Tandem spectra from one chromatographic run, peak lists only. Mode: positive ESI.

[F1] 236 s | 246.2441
246.2423   100
239.9628   5
228.2303   17
222.8351   6
219.9922   5
218.0458   4
209.9534   10
205.0225   4
204.1015   8
201.9824   6
187.0595   3
181.0124   4
167.0158   5
161.0820   4
159.0819   5
124.0842   6
106.0892   6
88.0733   4

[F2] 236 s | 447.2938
447.2957   100
428.4424   8
428.3001   6
412.8865   6
411.4745   5
409.2542   5
393.8556   11
385.1702   7
376.9114   8
356.8933   9
348.1776   6
337.1811   6
336.0570   5
297.0867   6
249.8113   5
174.7888   5
109.1008   5
84.9589   5

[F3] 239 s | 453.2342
453.2320   100
448.1017   24
437.2991   29
411.8883   31
409.0531   36
356.2638   61
355.2634   81
310.8881   26
308.3300   24
273.1904   27
216.9901   27
209.1418   39
195.1364   25
159.1097   24
156.0559   23
147.1121   37
142.0773   27
110.0731   45

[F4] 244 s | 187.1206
187.1187   100
181.9478   9
172.9585   12
163.9379   6
163.0028   15
160.9221   8
157.0739   11
151.0729   5
147.0314   7
146.9693   5
145.1009   6
144.9876   9
144.0647   11
116.9980   10
107.0501   7
84.9603   8

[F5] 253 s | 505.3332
505.3323   100
503.3315   7
475.0185   8
474.5628   10
471.2177   8
465.0060   19
464.8757   8
395.9670   8
365.1671   8
330.4059   14
313.6987   8
299.1332   11
273.1454   8
267.9140   9
252.9882   8
242.1302   8
207.9924   8
99.9864   13

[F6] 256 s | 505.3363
505.3325   100
467.7409   9
463.0200   9
453.0032   9
429.2520   10
407.4802   13
377.1371   11
375.9529   9
363.8809   9
362.3647   9
357.2981   9
356.1486   9
313.8165   15
250.9392   10
248.9901   8
214.9174   10
139.0116   9
134.0932   9

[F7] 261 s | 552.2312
544.7762   10
531.2147   16
530.2217   26
529.2156   100
512.2137   10
511.1918   24
493.1876   24
493.1327   10
436.2386   12
431.9310   14
431.2457   34
413.2346   27
395.2156   20
297.9915   12
285.0450   14
195.1010   10
181.0079   10
180.1069   12

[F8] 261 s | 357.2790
357.2805   100
339.2711   6
307.9432   5
295.8777   5
289.2122   5
275.2055   5
215.1806   6
211.1512   5
203.1796   7
201.1619   5
163.1503   16
161.1347   6
150.1355   7
149.1333   6
147.1207   7
146.1017   6
132.0880   5
107.0878   9

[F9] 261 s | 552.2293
547.2150   11
537.7820   7
531.2115   10
530.2155   14
529.2136   100
512.2069   22
511.2029   25
494.1931   8
493.1967   29
449.2718   7
432.2509   6
431.2513   14
414.2349   15
413.2360   45
396.2357   12
395.2220   15
353.3277   7
99.9886   6

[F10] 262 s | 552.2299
531.2217   13
530.2125   30
529.2173   100
513.2039   9
512.2183   9
511.2061   32
505.4384   7
494.2098   7
493.1998   29
454.2684   7
431.2591   18
414.2445   23
413.2350   33
411.1079   7
201.1670   8
175.1483   12
161.1306   10
133.1022   9

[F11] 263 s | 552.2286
547.2198   7
531.2115   11
530.2196   10
529.2134   100
512.2145   6
511.2022   22
493.1913   30
493.1318   7
450.2482   6
449.2621   8
432.2403   10
431.2496   12
414.2437   19
413.2340   53
411.2242   7
396.2321   18
395.2281   34
233.0914   7

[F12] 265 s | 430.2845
430.2836   100
412.0971   16
403.9372   10
399.0883   10
360.0701   10
326.9080   10
301.0294   11
296.8750   10
280.1711   14
237.9153   10
228.1311   10
227.1775   12
217.0011   9
156.0013   9
151.1508   11
137.0511   20
136.0626   58
121.1025   12

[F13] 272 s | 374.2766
374.2741   11
357.2696   3
356.2662   27
355.2633   100
337.2537   4
254.2009   4
245.1517   5
239.1791   8
227.1770   6
227.1428   4
213.1603   5
209.1309   4
199.1485   5
160.1210   3
159.1162   5
145.1024   4
133.0999   3
119.0859   4

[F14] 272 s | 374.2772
374.2775   9
357.2679   6
356.2671   27
355.2634   100
337.2518   9
273.1832   4
255.2093   4
254.2018   7
245.1541   9
239.1799   6
213.1641   8
199.1475   4
197.1319   3
185.1321   5
159.1156   6
145.1010   4
133.1024   3
119.0859   3

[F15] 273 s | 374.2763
374.2798   6
356.2677   30
355.2634   100
337.2514   8
273.1866   6
254.1978   6
245.1454   7
239.1807   4
213.1655   8
201.1556   4
199.1492   7
189.1680   5
185.1315   9
171.1147   9
159.1175   4
145.1007   14
133.1031   6
131.0841   4

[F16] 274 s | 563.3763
563.3774   100
556.5545   5
549.0342   5
527.0673   5
506.9680   6
483.7004   5
481.1627   5
451.0064   5
392.0382   5
386.9009   5
374.8248   6
347.9130   5
303.1377   4
287.9729   5
277.0411   6
166.1420   5
136.0065   7
86.0948   5

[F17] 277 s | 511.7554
502.2506   6
501.2434   15
500.7479   59
500.2458   100
491.7463   8
491.2445   12
482.0959   5
481.0837   15
425.0918   7
423.3715   4
335.0328   6
280.0585   6
279.0392   16
261.0243   5
201.0061   5
189.1616   6
161.1355   5
143.0036   4

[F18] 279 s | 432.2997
432.2969   100
430.3295   8
417.2764   8
409.8894   7
400.0125   8
396.3213   6
393.0133   10
331.2162   6
322.0594   8
295.2015   8
277.8958   9
261.2171   9
178.0858   7
139.0486   10
137.1004   6
137.0470   44
136.0621   74
107.0837   10

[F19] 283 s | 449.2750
449.2741   51
432.2766   10
431.2663   27
416.0117   9
386.9080   5
386.8733   6
377.0147   6
334.0237   5
302.7000   7
279.2333   19
261.2301   9
206.0113   5
203.9466   6
162.0397   5
153.0415   100
136.0151   5
110.0724   6
109.1474   7

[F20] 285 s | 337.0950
335.2772   59
335.2334   38
331.2138   100
316.9998   22
316.1626   23
314.9268   24
304.1241   23
298.9872   22
284.0216   33
282.0226   24
263.0011   23
250.9367   48
233.0284   22
225.1290   38
190.0303   35
149.1095   30
109.0722   39
95.0864   24

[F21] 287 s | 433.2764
433.2805   100
431.0559   9
415.2701   42
414.3212   10
376.0421   14
340.9661   9
334.7094   14
324.9642   10
280.2336   12
214.9181   11
167.1010   9
149.0228   12
139.0425   9
137.0446   91
136.0622   12
129.0536   11
108.9890   10
99.9903   9

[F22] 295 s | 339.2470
339.2478   67
337.1063   100
321.0016   7
313.1962   7
294.1783   7
291.1553   7
276.0616   7
273.8843   9
262.9981   7
251.1042   8
230.9008   7
208.9490   7
200.8914   9
198.9902   8
151.9769   8
147.0801   6
121.1012   6
114.1241   7

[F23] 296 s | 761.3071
761.3017   13
759.2853   12
722.8702   7
696.7760   7
654.2057   6
583.2486   17
497.0199   7
477.1754   6
476.1729   23
475.1735   62
385.0165   7
361.0807   7
300.1415   13
299.1400   100
254.1412   6
249.0746   7
241.1325   7
170.1188   6

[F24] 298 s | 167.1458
162.0063   12
153.0327   6
151.9599   6
150.0692   6
143.9979   25
133.9788   6
125.9861   34
125.0818   7
125.0329   7
124.0728   6
121.9811   10
105.0326   7
102.9690   34
93.0751   7
84.9597   100

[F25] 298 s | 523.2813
523.2868   100
477.3452   10
473.9617   10
472.4923   12
465.2116   28
464.2110   64
463.1983   9
462.1698   9
417.0049   10
392.8273   9
383.9816   10
361.1777   10
352.0692   9
341.3080   28
319.9424   9
244.0358   10
241.9572   10
180.9222   11

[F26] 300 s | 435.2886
435.2886   100
418.2813   10
417.2798   18
411.0319   10
403.0244   8
350.9672   8
341.1997   7
319.1447   9
306.0345   8
296.8628   7
282.8721   11
275.0565   9
274.8644   7
234.9767   12
187.1309   7
166.0895   9
145.0161   7
121.0392   18

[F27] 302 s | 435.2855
435.2883   100
422.3171   10
417.2730   42
367.0171   13
352.7203   10
349.2487   9
348.1365   12
303.0853   9
281.1507   9
227.1139   8
215.0018   9
195.1145   9
152.0662   11
139.0489   15
125.0973   8
122.0449   9
121.1097   12
121.0423   33

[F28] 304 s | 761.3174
663.0097   4
585.2715   5
583.2394   6
477.1727   7
476.1774   20
475.1721   80
427.1808   4
383.7867   4
381.2657   4
346.3655   4
300.1390   16
299.1381   100
287.1371   5
271.1384   7
241.1341   6
234.9849   5
225.1028   5
211.0884   8

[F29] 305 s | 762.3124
759.2849   4
697.9824   4
643.8666   4
477.1736   7
476.1603   15
475.1700   66
457.1540   8
327.1291   4
319.9648   4
300.1363   13
299.1379   100
241.1361   9
240.1241   9
239.1144   7
226.1103   6
199.8853   5
157.0315   4
154.9313   4

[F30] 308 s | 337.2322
337.2344   100
332.1450   11
329.9424   14
314.2095   12
305.0406   10
289.8731   11
280.1139   14
270.9618   15
244.9606   10
242.9802   12
238.0057   10
229.1550   13
219.0598   17
218.9345   10
215.0872   9
206.9932   13
196.0759   11
99.9672   16

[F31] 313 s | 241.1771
241.1788   100
218.1273   5
207.1453   5
205.9467   5
195.0145   6
194.9424   9
138.0860   8
122.9797   8
106.0625   6
83.0489   8

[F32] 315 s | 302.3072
302.3043   100
293.9190   8
280.1106   6
277.0906   8
268.0151   7
257.1014   7
253.8049   7
252.9615   8
250.9548   8
237.1093   7
236.9254   6
231.0932   6
220.9944   6
201.0761   11
196.1126   6
163.0269   7
158.0316   9
136.9347   12

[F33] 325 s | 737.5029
737.5056   100
734.5548   6
690.4651   4
688.9861   4
667.6158   4
651.0082   4
513.0024   3
483.1385   4
482.7142   5
457.1433   3
415.5050   5
387.1816   4
266.0209   4
250.8276   5
216.9739   4
175.1331   4
161.0195   3
143.1173   4

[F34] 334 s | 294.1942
294.1954   88
275.1490   24
266.1958   11
260.1072   8
248.0807   13
236.2390   14
223.0496   32
203.1115   100
183.1714   11
167.0282   12
155.0489   9
149.0109   25
131.0013   12
121.0360   34
112.0277   52
106.0293   8
93.0216   12
84.0148   8

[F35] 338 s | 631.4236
631.4271   47
357.2128   3
355.2036   4
354.1975   9
353.2004   100
337.1041   3
336.1972   6
335.1892   52
333.1708   2
317.1784   7
262.1024   3
261.1022   14
254.0208   3
243.0822   8
242.2026   3
225.0806   3
213.0779   3
185.0489   2

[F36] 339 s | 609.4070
609.4109   13
607.4291   22
542.0591   10
428.1826   11
427.9507   10
384.4173   12
354.2063   20
353.2010   100
337.1125   13
335.1861   70
330.1416   13
323.8649   11
318.1881   12
309.2105   10
283.2806   10
261.1117   10
243.0905   11
222.0979   12

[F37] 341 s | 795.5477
795.5449   100
762.5860   3
740.5712   3
737.4370   4
719.0463   3
714.6349   3
666.1476   3
659.1759   5
656.9374   3
534.1923   3
527.2294   3
463.6993   3
439.0918   3
397.1262   3
371.0270   3
273.1232   3
224.9390   3
194.9467   3

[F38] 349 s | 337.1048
337.1016   100
335.1787   9
331.7273   7
304.1169   7
299.8923   8
277.9461   15
274.6935   8
273.9956   7
254.1339   6
235.9674   7
233.1491   9
213.0831   7
207.8903   6
180.9253   8
139.0141   8
127.1105   8
120.9831   7
114.0943   6

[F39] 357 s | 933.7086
639.4459   2
637.4623   9
636.4603   41
635.4568   100
374.2304   2
373.2256   10
359.2075   2
357.2200   2
356.2190   17
355.2153   100
343.2218   10
338.2073   9
337.2047   49
320.1974   2
319.1938   6
261.1008   7
243.0901   5
225.0816   1

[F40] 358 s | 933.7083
638.4635   1
637.4619   9
636.4589   40
635.4562   100
374.2297   2
373.2262   9
359.2097   2
357.2205   3
356.2191   17
355.2156   93
343.2224   11
338.2079   9
337.2052   51
320.1981   2
319.1937   8
261.1005   6
243.0900   6
225.0802   2

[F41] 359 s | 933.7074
638.4589   1
637.4611   8
636.4589   39
635.4568   100
374.2278   2
373.2256   9
359.2096   2
357.2210   3
356.2184   16
355.2153   96
343.2209   8
338.2079   7
337.2049   49
320.1978   2
319.1947   8
261.1007   7
243.0896   5
225.0789   2

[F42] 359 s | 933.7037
638.4625   2
637.4603   8
636.4592   42
635.4566   100
374.2304   1
373.2234   6
359.2079   2
357.2213   1
356.2187   12
355.2152   63
343.2210   4
338.2092   5
337.2051   31
319.1944   6
261.1002   4
243.0921   3

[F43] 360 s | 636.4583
636.4582   33
374.2225   3
373.2271   11
357.2160   4
356.2167   15
355.2158   100
355.1485   2
353.1760   3
344.2620   3
343.2234   7
338.2087   14
337.2044   63
337.0988   2
320.1953   3
319.1931   12
261.0998   15
244.0883   3
243.0914   8

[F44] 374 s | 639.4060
639.4090   100
636.4580   3
617.1881   3
603.5173   4
588.6111   3
553.2869   3
547.6771   4
531.1049   3
520.8452   3
475.2041   4
349.0578   3
338.1171   3
337.2019   3
336.2684   3
235.9430   3
225.0873   3
199.0923   4
104.1099   3

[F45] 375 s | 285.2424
285.2419   100
268.3004   6
254.1277   8
239.0773   6
233.0667   7
227.0932   11
226.2451   10
211.1997   6
184.0766   9
184.0567   6
137.1317   6
129.0911   7
121.1043   8
110.1111   14
109.0690   6
103.0721   7
86.1050   6
85.0990   16

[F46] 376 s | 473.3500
473.3465   3
377.2214   3
359.2098   5
342.7393   5
324.2235   2
323.7306   3
323.2281   8
322.7280   48
322.2266   100
303.1826   12
285.1745   3
223.0482   9
217.1269   15
167.0190   2
149.0128   5
131.0009   2
121.0347   5
112.0286   19

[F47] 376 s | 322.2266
322.2278   100
304.1895   3
303.1828   19
285.2413   5
285.1737   3
267.1615   3
224.0533   4
223.0493   13
218.1313   5
217.1284   74
211.2088   4
167.0222   10
149.0128   17
131.0014   14
121.0337   14
112.0281   57
109.1050   3
85.1013   4

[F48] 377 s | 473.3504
470.3810   3
451.7686   3
343.2372   5
324.7049   3
324.2249   4
323.2272   11
322.7336   25
322.2661   3
322.2263   100
303.1845   6
285.1439   3
223.0458   4
217.1316   17
149.0119   3
131.0044   6
121.0285   3
114.1489   4
112.0270   8

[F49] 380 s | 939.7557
645.5024   1
643.4809   1
642.4968   1
641.4930   8
640.4916   38
639.4885   100
376.2443   4
375.2420   18
359.2354   1
358.2352   8
357.2310   42
345.2376   14
341.2234   1
340.2236   7
339.2210   38
322.2143   2
321.2101   8

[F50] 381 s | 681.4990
681.5003   39
538.5102   3
401.2437   6
400.2438   27
399.2404   100
387.2498   3
382.2338   7
381.2298   19
372.2153   7
371.2108   50
365.2658   6
354.2095   8
353.1997   50
345.2437   3
339.2140   4
337.1942   3
335.1904   11
257.1047   4

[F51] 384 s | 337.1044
337.1035   100
335.2722   9
335.2215   8
335.1901   5
335.0047   4
321.3120   5
321.2076   4
303.2888   6
302.1188   5
291.0488   4
273.9731   4
273.1904   6
265.0596   7
259.1620   7
248.8754   6
197.0455   5
184.0972   6
145.0030   5

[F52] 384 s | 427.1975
425.2758   15
424.3503   31
399.2451   17
378.8976   19
375.2423   45
367.2982   26
357.2270   46
343.2261   16
339.2238   93
303.1811   32
262.1534   15
240.9482   17
197.2259   15
144.0996   26
109.1044   20
97.0991   19
89.0616   23
85.0295   100

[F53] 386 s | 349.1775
349.1772   100
320.1625   7
315.1350   10
297.2940   9
286.0806   10
271.9992   8
261.8721   6
235.1407   12
230.1514   7
229.1121   9
218.1290   7
211.1535   8
196.0223   12
180.1788   9
165.0598   8
139.1162   9
136.9316   6
105.0716   9

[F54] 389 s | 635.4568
635.4532   96
486.3375   4
376.2304   4
375.2285   3
374.2281   13
373.2255   81
359.2109   5
356.2170   25
355.2164   100
349.0956   3
339.1456   4
338.2057   4
338.1135   5
337.2010   21
337.1051   16
325.2009   3
300.2576   2
162.8404   3

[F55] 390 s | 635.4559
635.4548   100
560.4437   3
424.2327   3
375.2269   6
374.2379   10
373.2256   67
367.8665   3
357.2244   4
356.2213   9
355.2154   93
346.2102   3
339.1230   4
337.2036   15
337.1054   14
326.7822   4
321.2439   7
294.1295   3
219.1228   3

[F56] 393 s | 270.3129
270.3151   100
253.1440   8
241.9589   11
241.1513   7
230.0130   11
218.1969   9
206.9320   8
158.0021   9
142.0107   9
136.9248   9
134.9375   6
99.0799   8

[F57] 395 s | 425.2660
425.2648   100
423.3187   3
423.2641   3
422.7506   2
417.8316   2
368.2031   2
367.3075   3
235.0797   2
221.1095   2
220.9347   2
180.9971   2
179.0149   2
175.1446   2
147.1228   2
121.1013   2
109.1017   4
95.0854   3
85.0290   5

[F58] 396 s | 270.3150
270.3132   100
259.1199   9
178.0127   7
167.0184   5
161.0100   7
123.9782   5

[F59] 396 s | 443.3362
443.3337   100
441.3947   9
422.0106   4
412.1966   4
401.2179   6
385.2313   4
377.2425   3
367.1892   5
343.3279   4
342.2371   3
290.1224   5
273.0598   4
242.1259   5
232.0412   5
223.0620   5
213.0639   3
146.9705   3
140.9755   3

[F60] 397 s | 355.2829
355.2808   100
337.2761   31
265.2511   22
263.2360   46
261.8975   7
249.1483   6
245.2241   21
207.1815   8
165.1649   7
163.1510   11
155.1401   6
151.1548   8
149.1298   11
135.1119   7
122.1014   6
91.0513   6
81.0727   8
79.0468   8

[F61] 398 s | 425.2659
425.2648   100
406.2134   1
393.2204   1
390.2569   1
385.2245   1
374.2706   2
338.2426   1
315.1444   1
265.2480   1
247.2343   1
243.8119   1
241.1447   1
221.1263   1
203.8078   1
136.0235   1
133.0374   1
95.0902   1
85.0304   4

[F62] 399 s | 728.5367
552.3989   5
551.8983   14
551.3978   16
378.2702   15
377.2659   100
375.7631   2
375.2615   8
374.7599   25
374.2585   54
338.2084   2
337.2042   9
319.1946   2
243.1434   8
206.1241   3
197.1199   3
149.0131   2
131.0017   3
112.0283   2

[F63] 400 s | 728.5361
552.4000   6
551.9000   11
551.3980   16
378.2699   17
377.2660   100
375.2615   8
374.7598   25
374.2579   52
355.2165   2
338.2091   2
337.2051   11
319.1943   3
243.1422   8
206.1249   3
197.1197   3
149.0125   3
131.0014   3
112.0285   2

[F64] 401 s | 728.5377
552.4017   5
551.8990   14
551.3979   19
378.2675   14
377.2666   100
375.2619   10
374.7594   26
374.2587   58
338.2066   2
337.2045   9
319.1943   2
263.2372   2
243.1432   10
206.1248   2
197.1197   2
149.0111   1
131.0021   2
112.0285   2

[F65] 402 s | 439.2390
439.2345   16
437.3271   8
401.2133   9
396.8181   12
394.2388   16
393.2356   38
386.2661   8
383.4503   7
361.2377   8
356.2167   6
355.2196   10
337.2040   100
335.2126   7
299.1864   14
213.0341   6
185.0287   6
178.0613   7
170.0569   8

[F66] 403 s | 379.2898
379.2845   19
377.2668   100
377.0551   2
363.2716   2
361.2695   2
330.0069   2
313.1989   2
287.2351   7
269.2234   4
256.1003   2
231.1430   4
203.1835   3
199.1519   2
171.1121   4
161.1314   2
157.1003   3
149.1305   3
81.0704   4

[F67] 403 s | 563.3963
561.3613   11
387.7566   16
387.6947   10
387.2593   20
386.2581   100
383.2396   10
375.2604   10
374.2509   16
343.1977   26
337.2044   14
319.1915   11
267.9015   10
263.2385   13
209.1180   32
203.1816   16
202.9810   10
157.0984   10
123.1177   9

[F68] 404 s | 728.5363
552.9041   2
552.3986   4
551.8996   12
551.3969   18
378.2691   16
377.2658   100
375.2611   5
374.7599   19
374.2582   43
355.2156   2
338.2086   3
337.2049   11
319.1943   3
243.1427   2
206.1238   2
197.1182   2
149.0118   1
131.0007   2

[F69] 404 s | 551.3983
551.3967   5
395.2704   2
394.7711   2
375.2629   12
374.7605   49
374.2582   100
355.2164   4
338.2061   6
337.2046   24
319.1925   4
263.2385   3
243.1394   3
206.1211   7
197.1204   8
167.0221   3
149.0114   4
131.0015   5
81.0706   3

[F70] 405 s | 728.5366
552.9051   1
552.4010   6
551.9008   13
551.3976   17
379.2715   1
378.2692   16
377.2659   100
375.7646   2
375.2628   5
374.7610   15
374.2585   37
338.2076   2
337.2047   10
319.1948   1
243.1435   2
206.1258   2
197.1201   2
131.0015   2

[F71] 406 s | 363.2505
363.2512   100
344.3286   3
338.2211   3
335.1884   35
321.2224   5
318.2162   5
318.1754   16
317.1739   17
303.2051   4
298.1508   3
267.1319   3
253.1074   3
193.1568   4
185.0016   3
167.0222   6
151.1464   3
149.0231   3
83.0101   3

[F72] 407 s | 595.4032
593.3987   1
358.1988   4
354.1507   1
353.2000   4
338.1858   1
337.1830   2
336.1918   21
335.1883   100
321.1691   2
320.1677   2
319.1833   3
318.1828   12
317.1795   60
301.2049   1
270.3154   2
245.1073   2
228.1173   1
227.0939   2

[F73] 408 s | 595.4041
359.2077   2
358.2104   3
354.2029   2
353.2028   5
337.1898   4
336.1925   33
336.1595   4
335.1889   100
335.1292   4
318.1819   17
317.1791   59
317.0400   3
304.3074   2
301.2182   2
266.1165   2
213.0816   2
140.0691   3
135.1019   2

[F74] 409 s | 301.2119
301.2153   100
278.2735   8
240.1564   5
222.1137   8
204.9210   4
175.1468   5
163.1086   8
141.1241   5
106.0914   5

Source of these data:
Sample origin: Homo sapiens
Instrument: impact
Preparation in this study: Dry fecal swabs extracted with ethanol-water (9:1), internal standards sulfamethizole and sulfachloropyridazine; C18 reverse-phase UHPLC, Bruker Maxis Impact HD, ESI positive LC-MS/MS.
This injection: extract: ethanol-water (9:1); time: day 0; clinical group: healthy; method: C18 reverse phase, ESI positive, Maxis Impact HD; material: feces
Data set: Malawi Legume Study
